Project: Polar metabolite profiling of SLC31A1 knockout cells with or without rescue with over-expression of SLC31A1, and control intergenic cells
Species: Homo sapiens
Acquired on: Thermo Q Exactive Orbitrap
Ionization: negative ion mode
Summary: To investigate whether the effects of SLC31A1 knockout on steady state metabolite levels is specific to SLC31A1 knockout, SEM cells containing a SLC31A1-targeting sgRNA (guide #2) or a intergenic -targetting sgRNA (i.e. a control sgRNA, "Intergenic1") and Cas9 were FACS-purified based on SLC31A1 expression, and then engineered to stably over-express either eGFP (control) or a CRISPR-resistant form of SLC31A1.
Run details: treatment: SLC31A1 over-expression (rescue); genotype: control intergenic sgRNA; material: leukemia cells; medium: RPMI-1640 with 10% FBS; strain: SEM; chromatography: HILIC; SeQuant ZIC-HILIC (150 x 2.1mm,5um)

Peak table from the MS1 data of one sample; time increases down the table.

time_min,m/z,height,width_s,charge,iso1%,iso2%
7.02,135.020,5.6e5,30,-,-,-
7.04,527.007,5.4e5,8,1,22,-
7.08,80.965,2.1e6,6,-,-,-
7.10,556.981,4.2e6,3,1,20,8
7.10,387.938,4.1e6,6,1,18,-
7.10,350.975,3.9e6,3,-,-,-
7.10,158.014,3.5e6,6,-,-,-
7.10,244.014,2.8e6,3,-,-,-
7.10,229.986,2.8e6,3,1,16,11
7.10,494.890,2.5e6,3,-,-,-
7.10,260.992,1.4e6,3,-,-,-
7.10,174.040,1.4e6,21,-,-,-
7.10,276.987,1.2e6,3,-,-,-
7.10,277.037,1.1e6,7,1,14,-
7.10,275.979,9.5e5,3,-,-,-
7.10,554.982,8.6e5,3,-,-,-
7.10,398.956,6.8e5,3,-,-,-
7.10,333.027,6.7e5,4,-,-,-
7.10,273.976,6.4e5,4,2,49,-
7.10,277.995,6.3e5,4,-,-,-
7.10,660.955,6.1e5,4,-,-,-
7.10,286.096,5.7e5,3,-,-,-
7.10,410.960,5.2e5,3,-,-,-
7.10,303.974,4.9e5,3,-,-,-
7.13,122.085,3.8e6,13,-,-,-
7.13,114.056,2.5e6,5,-,-,-
7.13,372.097,8.3e5,8,1,24,-
7.16,305.032,4.8e6,8,1,10,-
7.16,259.984,4.1e6,3,-,-,-
7.16,248.973,3.0e6,3,-,-,-
7.16,363.037,3.0e6,3,-,-,-
7.16,426.937,2.7e6,3,-,-,-
7.16,71.014,2.2e6,11,-,-,-
7.16,166.014,2.0e6,118,-,-,-
7.16,243.931,1.6e6,4,-,-,-
7.16,387.821,1.5e6,3,-,-,-
7.16,276.987,1.4e6,3,-,-,-
7.16,192.051,1.3e6,11,-,-,-
7.16,259.026,1.2e6,3,1,14,-
7.16,245.971,1.0e6,3,-,-,-
7.16,304.036,9.6e5,10,-,-,-
7.16,361.022,8.4e5,8,-,-,-
7.16,360.971,8.4e5,13,1,10,-
7.16,321.985,8.0e5,4,-,-,-
7.16,270.006,7.8e5,4,-,-,-
7.16,277.995,7.7e5,4,-,-,-
7.16,389.819,7.7e5,3,-,-,-
7.16,410.960,7.2e5,3,1,31,-
7.16,362.041,7.1e5,7,-,-,-
7.16,152.035,6.3e5,92,-,-,-
7.16,316.739,6.1e5,4,-,-,-
7.16,226.830,5.7e5,3,-,-,-
7.16,362.054,5.4e5,5,1,5,-
7.16,304.048,4.9e5,9,-,-,-
7.21,151.026,8.1e5,10,-,-,-
7.21,199.990,5.6e5,59,-,-,-
7.24,248.973,3.7e6,3,-,-,-
7.24,297.912,3.2e6,4,-,-,-
7.24,191.019,2.3e6,8,-,-,-
7.24,233.030,2.3e6,3,1,8,-
7.24,204.051,2.1e6,13,-,-,-
7.24,129.019,1.5e6,16,-,-,-
7.24,333.057,1.1e6,5,1,14,-
7.24,329.902,6.6e5,3,-,-,-
7.24,341.043,5.9e5,3,-,-,-
7.24,229.072,5.6e5,20,-,-,-
7.26,122.025,1.8e6,99,-,-,-
7.26,85.004,6.7e5,38,-,-,-
7.28,410.959,4.6e6,3,1,11,9
7.28,261.948,4.6e6,3,-,-,-
7.28,261.980,3.8e6,3,-,-,-
7.28,416.947,3.4e6,3,-,-,-
7.28,362.993,3.2e6,3,1,23,-
7.28,492.932,3.1e6,3,-,-,-
7.28,393.982,2.8e6,3,-,-,-
7.28,275.013,2.7e6,3,1,16,-
7.28,461.982,2.2e6,3,-,-,-
7.28,593.960,2.1e6,3,1,23,-
7.28,321.001,2.0e6,3,-,-,-
7.28,398.956,1.9e6,3,-,-,-
7.28,395.174,1.8e6,5,-,-,-
7.28,395.940,1.8e6,4,-,-,-
7.28,422.996,1.8e6,3,-,-,-
7.28,228.012,1.5e6,4,-,-,-
7.28,379.007,1.4e6,3,-,-,-
7.28,261.966,1.3e6,3,-,-,-
7.28,432.992,1.2e6,3,-,-,-
7.28,365.975,1.2e6,4,-,-,-
7.28,571.035,1.2e6,3,-,-,-
7.28,301.010,1.2e6,3,-,-,-
7.28,332.015,1.1e6,3,-,-,-
7.28,475.002,9.7e5,3,-,-,-
7.28,380.987,9.6e5,3,-,-,-
7.28,292.964,9.1e5,3,-,-,-
7.28,628.035,7.1e5,6,1,36,-
7.28,269.039,7.1e5,3,-,-,-
7.28,689.991,6.7e5,5,-,-,-
7.28,366.970,6.1e5,53,-,-,-
7.28,343.966,6.1e5,3,-,-,-
7.28,372.957,5.8e5,3,-,-,-
